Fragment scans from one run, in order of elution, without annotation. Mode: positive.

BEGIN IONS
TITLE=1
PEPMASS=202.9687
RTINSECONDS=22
96.9176 14
104.9860 44
120.9596 999
136.9346 12
END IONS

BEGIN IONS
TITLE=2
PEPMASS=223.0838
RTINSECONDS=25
102.9696 18
104.9907 17
105.0336 9
120.9672 10
121.0301 14
140.9362 105
149.0222 199
177.0555 40
181.9792 23
223.0840 999
END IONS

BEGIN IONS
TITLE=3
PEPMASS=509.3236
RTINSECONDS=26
136.9416 87
136.9762 86
258.9358 118
262.9814 160
265.1318 77
300.9818 106
344.9815 308
422.9387 91
464.9766 105
509.3239 999
END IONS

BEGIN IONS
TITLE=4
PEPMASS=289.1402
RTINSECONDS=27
64.9786 6
124.9222 6
138.9409 21
144.9260 60
191.1129 15
206.9845 21
207.0170 15
229.0119 22
254.1839 17
289.1404 999
END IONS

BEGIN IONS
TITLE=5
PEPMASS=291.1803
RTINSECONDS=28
59.0671 38
120.9643 163
145.1219 60
155.0654 185
163.1314 189
173.0779 65
202.1199 70
209.1044 999
273.1600 204
291.1843 702
END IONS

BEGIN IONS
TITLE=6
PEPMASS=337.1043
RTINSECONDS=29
176.8732 21
216.9496 58
239.1613 60
250.9854 37
254.9890 25
255.0972 50
255.1490 62
279.0880 22
284.0453 66
337.1011 999
END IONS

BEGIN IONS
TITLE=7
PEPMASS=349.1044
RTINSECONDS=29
144.9307 106
160.8969 93
201.0456 166
229.0354 89
267.0905 136
267.1299 120
289.0936 208
296.2379 101
332.2555 107
349.1045 999
END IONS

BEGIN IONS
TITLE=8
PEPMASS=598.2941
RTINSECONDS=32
184.1398 33
195.1267 106
212.0189 736
212.1178 999
212.1787 43
238.0979 80
242.1237 31
256.1109 141
387.1686 109
409.1510 134
END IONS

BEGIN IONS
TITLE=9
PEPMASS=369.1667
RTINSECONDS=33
105.0695 505
128.9522 61
133.0658 187
199.1799 38
218.8880 320
254.9460 86
287.1199 275
287.1275 459
369.1667 999
END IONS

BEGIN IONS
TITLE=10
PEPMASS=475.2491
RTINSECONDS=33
59.0628 915
88.1129 999
89.1149 238
119.0877 188
121.0670 106
256.9569 154
313.2161 114
387.1849 343
409.1589 227
414.9559 379
END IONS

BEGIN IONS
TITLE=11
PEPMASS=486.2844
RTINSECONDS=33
89.0562 73
100.1128 483
219.1731 71
221.1347 71
371.2275 115
387.1740 70
426.1299 99
469.3342 318
469.3459 259
486.2818 999
END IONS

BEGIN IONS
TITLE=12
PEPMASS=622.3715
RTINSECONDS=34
207.1447 100
208.1656 158
219.1730 736
387.1790 579
404.2040 230
415.2101 304
432.2382 227
437.1967 122
453.1627 85
622.3680 999
END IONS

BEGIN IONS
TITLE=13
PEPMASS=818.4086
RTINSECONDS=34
105.0701 15
119.0852 110
135.0801 24
267.1214 20
281.1369 59
387.1799 254
404.2061 143
415.2117 999
432.2375 493
818.4088 201
END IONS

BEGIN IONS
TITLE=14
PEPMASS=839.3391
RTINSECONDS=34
425.1358 255
453.1673 999
839.3422 133
END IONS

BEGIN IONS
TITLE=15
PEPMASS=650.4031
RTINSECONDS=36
119.0866 141
219.1732 761
235.1904 67
281.1402 55
387.1712 69
404.2060 42
415.2104 763
432.2337 229
437.1942 58
650.4036 999
END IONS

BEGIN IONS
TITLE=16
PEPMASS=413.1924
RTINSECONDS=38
98.9847 120
101.0944 91
119.0859 322
129.0545 240
133.0698 622
243.0993 565
299.1727 496
343.1863 999
350.3711 170
413.1900 930
END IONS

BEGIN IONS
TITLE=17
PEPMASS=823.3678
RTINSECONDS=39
409.1595 105
409.2646 13
415.2010 18
416.2094 11
416.2242 10
437.1925 999
453.1602 24
823.3672 246
END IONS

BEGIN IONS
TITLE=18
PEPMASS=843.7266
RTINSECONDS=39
415.1989 59
429.2156 241
429.2974 90
429.3496 135
437.2115 91
453.1651 999
453.1905 325
457.1695 233
473.2585 95
473.2719 47
END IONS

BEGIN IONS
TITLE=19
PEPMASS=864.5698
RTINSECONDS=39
415.2059 999
416.2154 722
417.2087 250
417.2249 129
431.2157 225
432.2149 112
432.2399 393
433.2341 600
434.2454 244
437.1879 113
END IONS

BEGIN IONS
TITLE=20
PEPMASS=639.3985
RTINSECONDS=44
119.0859 30
225.1959 999
415.2112 81
416.2160 16
437.1895 34
453.1630 37
475.1414 14
493.1607 17
535.1631 109
639.3990 318
END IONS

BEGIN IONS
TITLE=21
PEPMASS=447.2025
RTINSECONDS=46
119.0870 115
133.1004 60
165.0301 126
241.0623 56
297.1267 98
353.1883 181
391.1424 127
416.2160 101
430.2306 456
447.2082 999
END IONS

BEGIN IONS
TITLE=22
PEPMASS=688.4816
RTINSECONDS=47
212.2356 60
274.1883 15
274.2750 999
415.2110 138
432.2345 15
437.1903 59
438.2041 106
453.1623 15
454.1603 27
459.2839 17
END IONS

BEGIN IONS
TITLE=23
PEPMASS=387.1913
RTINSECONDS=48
83.0507 108
175.0155 371
227.0457 60
258.0622 70
275.0677 85
313.1196 279
314.1232 734
331.1313 881
370.1858 999
387.1943 872
END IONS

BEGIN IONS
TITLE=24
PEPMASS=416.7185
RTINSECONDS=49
91.0557 49
107.0862 38
117.0693 27
119.0860 999
120.0895 570
133.0646 41
135.0809 123
136.0841 61
281.1399 25
282.1413 52
END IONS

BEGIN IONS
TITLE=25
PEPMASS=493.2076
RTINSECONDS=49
175.0143 54
275.0672 42
331.1299 380
339.0363 77
377.0936 122
387.1946 168
395.0998 366
433.1567 214
451.1648 999
493.2124 862
END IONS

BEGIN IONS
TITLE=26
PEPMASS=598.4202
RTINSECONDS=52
230.2476 999
437.1922 27
465.1508 23
474.1460 23
525.2096 25
535.1804 33
536.1630 404
538.1429 116
538.1647 80
598.4249 283
END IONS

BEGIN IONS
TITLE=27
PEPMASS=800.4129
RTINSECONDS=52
119.0857 102
135.0803 33
281.1374 46
313.1195 100
369.1817 573
386.2111 282
399.1933 29
415.2099 999
432.2361 272
800.4161 156
END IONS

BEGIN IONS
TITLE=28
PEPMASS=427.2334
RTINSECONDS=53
59.0635 370
89.0619 19
119.0852 14
133.0871 17
262.9840 32
284.1774 14
291.0773 12
344.9816 25
410.3160 56
427.2365 999
END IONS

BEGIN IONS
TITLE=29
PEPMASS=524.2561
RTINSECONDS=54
331.1295 120
339.0354 28
377.0893 53
387.1893 69
395.1019 199
433.1542 71
450.1493 24
451.1634 999
507.2259 65
524.2568 133
END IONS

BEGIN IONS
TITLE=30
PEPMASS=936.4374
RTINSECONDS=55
281.1393 160
393.0829 81
415.2101 999
432.2382 452
437.1817 171
438.1936 101
449.1516 571
505.2121 98
522.2372 360
936.4295 509
END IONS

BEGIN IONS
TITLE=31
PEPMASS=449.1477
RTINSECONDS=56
57.0719 24
83.0501 49
163.0172 35
260.9904 134
284.9596 24
337.0250 529
367.2425 20
391.8313 21
393.0819 971
449.1477 999
END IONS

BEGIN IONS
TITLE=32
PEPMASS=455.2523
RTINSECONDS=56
59.0626 250
59.0828 5
119.0855 40
455.2526 999
END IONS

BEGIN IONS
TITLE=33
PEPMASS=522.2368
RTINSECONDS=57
260.9925 54
337.0238 107
393.0868 408
449.1491 999
466.1751 22
505.2165 90
522.2385 118
END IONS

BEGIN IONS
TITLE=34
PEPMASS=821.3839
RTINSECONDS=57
405.9044 46
407.1827 930
419.1971 52
423.1681 31
437.1930 999
450.1409 15
453.1829 24
479.2417 383
645.0963 35
821.3933 317
END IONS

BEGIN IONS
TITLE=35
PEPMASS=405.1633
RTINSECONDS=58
133.0632 85
133.0700 68
159.1150 128
175.0188 76
187.1149 215
293.0338 171
337.1781 114
349.0961 688
388.1973 95
405.1651 999
END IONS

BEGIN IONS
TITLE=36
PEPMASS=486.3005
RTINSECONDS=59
88.1135 584
102.1284 41
173.1295 23
173.1407 15
413.1640 35
427.1482 72
469.2145 13
469.2516 63
469.2707 215
486.2977 999
END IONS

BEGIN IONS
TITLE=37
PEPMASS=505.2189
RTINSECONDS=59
119.0846 190
120.0886 132
294.9358 61
393.0845 238
416.2249 187
449.1466 362
455.2419 166
456.2463 999
488.2263 104
488.2763 203
END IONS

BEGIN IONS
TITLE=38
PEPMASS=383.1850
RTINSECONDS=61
130.9337 387
133.0647 901
249.1064 400
257.0007 452
296.9521 389
322.9188 405
322.9835 999
327.1630 408
341.0021 417
357.0134 533
END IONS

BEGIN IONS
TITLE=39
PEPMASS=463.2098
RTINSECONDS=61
59.0622 200
227.0147 49
380.9543 47
403.2117 138
403.2310 33
422.1678 92
422.1838 67
436.9416 68
446.1161 26
463.2082 999
END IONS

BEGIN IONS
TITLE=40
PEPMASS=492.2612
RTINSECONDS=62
59.0655 232
88.1135 499
251.0498 187
307.1026 318
307.1183 245
363.1699 801
419.2367 999
475.2299 501
475.2506 343
475.2977 916
END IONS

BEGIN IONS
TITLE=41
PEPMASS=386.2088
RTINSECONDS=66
159.0788 164
159.1182 73
173.1318 187
187.1122 92
201.1291 166
215.1438 452
219.1374 249
313.1194 999
369.1800 323
386.2080 429
END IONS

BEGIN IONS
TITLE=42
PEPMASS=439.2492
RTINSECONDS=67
119.0854 902
189.0412 187
214.9557 300
239.1495 263
256.9689 874
262.9924 442
272.9473 225
274.8825 339
338.2035 501
439.2552 999
END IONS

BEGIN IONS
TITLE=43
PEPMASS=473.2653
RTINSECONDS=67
59.0636 224
74.0964 8
85.0343 12
111.0625 14
119.0839 7
133.0611 22
135.0767 7
207.1076 14
397.2052 177
473.2632 999
END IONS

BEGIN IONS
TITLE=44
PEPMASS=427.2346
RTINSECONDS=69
59.0631 999
59.0841 51
119.0875 108
120.1070 144
262.9815 267
322.9631 177
366.9673 252
END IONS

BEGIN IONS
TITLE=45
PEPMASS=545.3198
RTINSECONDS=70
57.0726 39
59.0626 163
155.1422 76
327.2539 78
355.2820 511
356.2871 869
383.3183 320
384.3189 595
422.9087 63
545.3266 999
END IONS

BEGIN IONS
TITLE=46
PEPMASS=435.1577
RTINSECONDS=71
119.0832 8
120.0941 24
165.0316 19
315.1596 65
374.9455 106
435.1597 999
END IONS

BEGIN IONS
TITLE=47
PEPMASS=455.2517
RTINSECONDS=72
59.0635 948
91.0551 13
119.0844 394
120.8532 22
133.0676 23
199.1112 37
263.1220 133
372.9436 76
455.2479 999
END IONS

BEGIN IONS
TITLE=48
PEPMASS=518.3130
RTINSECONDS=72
87.0808 33
119.0861 336
263.1279 76
328.2603 35
335.1811 39
356.2936 29
397.2049 58
415.2084 158
469.2585 999
518.3116 158
END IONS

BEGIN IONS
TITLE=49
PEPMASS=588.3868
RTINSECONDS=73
88.1111 224
155.1114 30
172.1347 105
190.1568 55
416.2494 33
547.1551 513
547.1780 157
565.1700 152
565.1952 76
588.3870 999
END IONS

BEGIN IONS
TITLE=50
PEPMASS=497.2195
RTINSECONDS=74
162.9461 75
180.9574 19
256.9646 43
281.0454 124
299.0539 26
332.9285 21
337.1088 488
338.9651 37
355.1234 29
497.2185 999
END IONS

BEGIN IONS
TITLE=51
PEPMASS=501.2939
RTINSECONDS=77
59.0631 373
102.1287 140
103.1315 56
332.9285 21
341.0970 24
396.9207 20
416.2118 29
419.1790 167
433.1297 16
501.2960 999
END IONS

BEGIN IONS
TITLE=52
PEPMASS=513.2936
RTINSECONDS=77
59.0629 222
326.9234 23
330.8766 18
399.2468 39
408.8911 26
453.1430 21
453.1746 34
495.2767 14
496.2617 50
513.2965 999
END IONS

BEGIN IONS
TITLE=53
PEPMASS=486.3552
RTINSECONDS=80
88.1130 878
119.0877 72
133.0629 43
299.1631 34
337.1689 20
393.2449 26
399.2458 57
399.2595 26
469.2611 171
486.3561 999
END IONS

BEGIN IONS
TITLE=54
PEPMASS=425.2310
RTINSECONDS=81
99.0442 88
133.0646 729
141.0926 105
172.9775 155
233.1191 45
239.1492 91
240.1521 91
291.1627 999
364.9794 169
425.2316 182
END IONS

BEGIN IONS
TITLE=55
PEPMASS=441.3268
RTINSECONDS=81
59.0629 186
89.0598 274
133.0860 242
177.1107 178
221.1385 103
265.1625 90
274.9637 92
340.2088 999
348.7254 628
380.9576 459
END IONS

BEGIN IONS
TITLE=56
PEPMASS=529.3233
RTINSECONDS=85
59.0628 151
59.0719 49
409.1798 78
425.1580 27
427.1821 34
469.1511 107
469.1892 36
487.1642 58
512.2648 15
529.3291 999
END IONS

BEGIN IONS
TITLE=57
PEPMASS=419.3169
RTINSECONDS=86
71.0875 169
133.0874 439
177.1128 166
299.1697 173
317.1600 178
318.2018 854
326.7118 520
372.2765 145
384.3162 539
419.3182 999
END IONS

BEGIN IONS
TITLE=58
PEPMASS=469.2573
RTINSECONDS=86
59.0624 57
119.0855 746
133.0676 85
263.1259 139
349.1652 236
367.1769 164
397.1992 87
409.1783 91
409.2007 45
469.2567 999
END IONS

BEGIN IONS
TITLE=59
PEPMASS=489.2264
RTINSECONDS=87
59.0633 293
105.0712 66
327.2542 185
327.2770 46
328.2581 230
341.1348 62
356.3022 29
416.2087 60
472.2720 53
489.2285 999
END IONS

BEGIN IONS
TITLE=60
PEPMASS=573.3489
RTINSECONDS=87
59.0646 266
356.2835 479
384.3110 311
384.3304 249
407.1010 999
411.3434 373
425.1033 373
513.1852 216
542.2106 858
573.3431 593
END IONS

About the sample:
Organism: Homo sapiens
Method: positive mode
Material: vitreous body
Clinical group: proliferative diabetic retinopathy
Study: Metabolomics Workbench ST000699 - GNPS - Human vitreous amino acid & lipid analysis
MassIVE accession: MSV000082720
